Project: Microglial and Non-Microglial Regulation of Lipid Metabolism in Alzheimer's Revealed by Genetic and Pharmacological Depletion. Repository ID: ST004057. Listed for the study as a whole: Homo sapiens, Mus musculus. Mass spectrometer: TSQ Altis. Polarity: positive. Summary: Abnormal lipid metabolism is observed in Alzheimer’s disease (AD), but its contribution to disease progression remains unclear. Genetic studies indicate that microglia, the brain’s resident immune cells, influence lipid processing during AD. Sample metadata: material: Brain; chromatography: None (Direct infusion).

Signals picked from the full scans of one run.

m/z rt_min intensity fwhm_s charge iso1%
926.8 0.04 2.1e5 5 - -
992.9 0.07 1.4e5 7 - -
937.0 0.08 1.9e5 3 - -
912.1 0.08 2.1e5 7 - -
552.2 0.09 2.5e5 7 - -
533.6 0.09 2.5e5 4 - -
638.9 0.09 2.4e5 6 - -
638.1 0.09 2.2e5 8 - -
973.2 0.09 1.9e5 7 - -
924.0 0.09 1.5e5 4 - -
981.8 0.09 1.3e5 5 - -
628.8 0.10 2.4e5 9 - -
714.9 0.10 1.8e5 3 - -
661.8 0.11 2.7e5 4 - -
656.7 0.11 1.9e5 6 - -
954.0 0.11 1.6e5 7 - -
611.6 0.12 2.3e5 5 - -
901.3 0.12 2.2e5 5 - -
997.9 0.12 2.2e5 6 - -
614.8 0.12 2.2e5 7 - -
869.9 0.12 1.9e5 5 - -
993.8 0.12 1.5e5 4 - -
880.0 0.13 2.1e5 6 - -
917.7 0.13 2.0e5 7 - -
667.0 0.13 2.2e5 4 - -
942.0 0.13 1.8e5 5 - -
570.1 0.13 1.7e5 3 - -
597.2 0.14 3.0e5 13 - -
883.0 0.14 2.1e5 2 - -
984.2 0.14 2.0e5 9 - -
887.9 0.14 1.6e5 5 - -
935.8 0.14 1.4e5 4 - -
923.5 0.15 2.1e5 13 - -
976.6 0.15 1.9e5 10 - -
981.3 0.15 1.8e5 7 - -
620.1 0.16 2.6e5 4 - -
541.9 0.16 2.1e5 6 - -
876.1 0.16 2.1e5 6 - -
987.0 0.16 1.2e5 5 - -
898.0 0.17 2.7e5 7 - -
517.8 0.17 2.5e5 9 - -
965.5 0.17 1.8e5 7 - -
972.0 0.17 1.4e5 6 - -
630.1 0.18 2.5e5 4 - -
914.8 0.18 2.5e5 6 - -
989.3 0.18 2.0e5 13 - -
970.0 0.18 1.6e5 7 - -
979.4 0.18 1.6e5 13 - -
939.2 0.18 2.2e5 8 - -
595.0 0.19 2.9e5 3 - -
568.9 0.19 2.8e5 9 - -
991.0 0.19 1.5e5 4 - -
541.0 0.20 2.6e5 10 - -
953.6 0.20 2.0e5 7 - -
619.7 0.21 2.9e5 4 - -
541.7 0.21 2.1e5 11 - -
703.8 0.21 2.1e5 4 - -
597.9 0.22 3.0e5 7 - -
914.0 0.22 2.2e5 4 - -
581.6 0.22 2.1e5 5 - -
889.9 0.22 1.5e5 4 - -
611.7 0.23 2.8e5 3 - -
594.5 0.23 2.7e5 4 - -
608.6 0.23 2.2e5 8 - -
883.2 0.23 2.0e5 6 - -
942.2 0.23 1.9e5 5 1 91
685.0 0.23 1.8e5 7 - -
639.0 0.24 2.7e5 5 - -
929.0 0.24 1.8e5 4 - -
878.1 0.25 2.7e5 7 - -
667.0 0.25 2.1e5 6 - -
933.9 0.25 1.8e5 6 - -
986.1 0.25 1.5e5 6 - -
596.3 0.26 3.0e5 4 - -
672.9 0.26 3.0e5 8 - -
597.6 0.26 2.3e5 3 - -
998.0 0.26 2.0e5 6 1 83
923.6 0.26 1.6e5 3 - -
955.8 0.26 1.4e5 3 - -
664.2 0.27 3.0e5 4 - -
627.7 0.27 1.8e5 3 - -
959.3 0.27 1.8e5 8 - -
919.2 0.27 1.8e5 6 - -
869.0 0.27 1.0e5 5 - -
912.2 0.28 2.3e5 5 - -
964.8 0.28 1.6e5 6 - -
980.2 0.28 1.6e5 5 - -
534.0 0.28 2.8e5 6 - -
627.0 0.28 2.5e5 4 - -
609.8 0.29 2.7e5 6 - -
504.1 0.29 2.0e5 4 - -
713.0 0.29 1.8e5 4 - -
717.2 0.30 2.8e5 4 - -
933.1 0.30 2.2e5 6 - -
634.8 0.31 2.6e5 10 - -
887.8 0.31 2.5e5 5 - -
668.8 0.31 1.7e5 4 - -
622.5 0.32 2.4e5 4 - -
625.7 0.33 2.9e5 12 1 65
588.0 0.33 2.7e5 11 - -
593.0 0.34 2.9e5 5 - -
620.0 0.34 2.8e5 8 - -
664.5 0.35 2.8e5 5 - -
901.8 0.35 2.8e5 4 - -
953.7 0.35 2.2e5 8 - -
952.1 0.35 1.6e5 4 - -
937.6 0.36 2.7e5 2 - -
522.4 0.36 2.6e5 7 - -
622.9 0.37 2.4e5 7 - -
586.7 0.37 2.1e5 5 - -
668.5 0.38 2.9e5 5 - -
521.8 0.38 2.3e5 4 - -
689.9 0.38 1.8e5 8 - -
870.3 0.38 2.9e5 9 - -
907.9 0.38 2.8e5 7 - -
867.6 0.38 2.7e5 3 - -
958.0 0.38 2.7e5 4 - -
949.1 0.38 2.6e5 6 - -
862.0 0.38 2.1e5 5 - -
978.9 0.39 3.0e5 5 - -
857.1 0.39 2.9e5 6 - -
578.4 0.39 2.8e5 5 - -
889.0 0.39 2.4e5 6 - -
536.6 0.39 2.4e5 6 - -
540.4 0.39 2.4e5 3 - -
623.8 0.39 2.1e5 4 - -
745.0 0.40 2.6e5 4 - -
942.0 0.40 2.5e5 5 - -
961.2 0.40 2.2e5 8 - -
534.8 0.41 2.6e5 8 - -
732.2 0.42 3.0e5 8 - -
927.1 0.42 2.1e5 8 - -
925.2 0.42 2.0e5 13 - -
612.6 0.43 3.0e5 5 - -
652.1 0.43 2.6e5 2 - -
541.6 0.43 2.3e5 4 - -
596.0 0.43 2.0e5 7 - -
986.0 0.43 3.0e5 4 - -
955.1 0.43 2.7e5 3 - -
920.5 0.44 3.0e5 5 - -
926.6 0.44 3.0e5 12 - -
956.6 0.44 2.7e5 20 - -
993.0 0.44 2.6e5 5 - -
965.2 0.44 2.6e5 9 - -
876.9 0.44 2.5e5 11 - -
933.2 0.44 2.3e5 5 - -
580.7 0.45 3.0e5 4 - -
532.7 0.45 3.0e5 4 - -
518.5 0.45 2.9e5 6 - -
963.4 0.45 2.9e5 9 - -
657.9 0.45 2.8e5 4 - -
992.2 0.45 2.3e5 9 - -
648.8 0.46 2.9e5 11 - -
582.4 0.47 2.7e5 5 - -
644.9 0.48 2.9e5 6 - -
640.0 0.48 2.7e5 6 - -
998.1 0.48 2.4e5 5 - -
875.8 0.49 2.8e5 6 - -
521.4 0.50 3.0e5 4 - -
949.5 0.50 2.9e5 11 - -
933.9 0.50 2.6e5 4 - -
985.5 0.51 3.0e5 16 - -
987.9 0.51 3.0e5 7 - -
965.7 0.51 2.9e5 10 - -
959.4 0.51 2.8e5 9 - -
951.0 0.51 2.7e5 6 - -
859.2 0.51 2.7e5 7 - -
608.1 0.51 2.3e5 7 - -
571.9 0.52 3.0e5 4 - -
936.2 0.52 2.8e5 6 - -
990.0 0.52 2.1e5 3 - -
995.4 0.53 2.9e5 6 - -
938.6 0.53 2.7e5 6 - -
582.2 0.53 2.3e5 5 - -
913.0 0.54 3.0e5 3 - -
654.3 0.54 3.0e5 16 - -
591.9 0.54 3.0e5 4 - -
957.1 0.54 2.7e5 4 - -
653.8 0.54 2.7e5 3 - -
612.1 0.54 2.2e5 4 - -
916.8 0.54 2.7e5 5 - -
587.9 0.54 2.6e5 3 - -
560.7 0.54 2.5e5 4 - -
579.5 0.54 2.5e5 3 - -
981.0 0.55 2.6e5 5 - -
581.7 0.56 2.8e5 5 - -
952.1 0.56 2.6e5 7 - -
504.2 0.56 2.5e5 18 - -
984.2 0.57 2.8e5 7 - -
965.4 0.57 2.8e5 2 - -
612.5 0.58 3.0e5 5 - -
952.7 0.58 2.3e5 5 - -
655.0 0.59 3.0e5 4 - -
862.1 0.59 3.0e5 8 - -
888.0 0.59 2.2e5 6 - -
801.0 0.60 3.0e5 4 - -
966.2 0.60 3.0e5 6 - -
970.7 0.60 2.9e5 11 - -
949.8 0.60 2.9e5 11 - -
971.6 0.61 3.0e5 31 - -
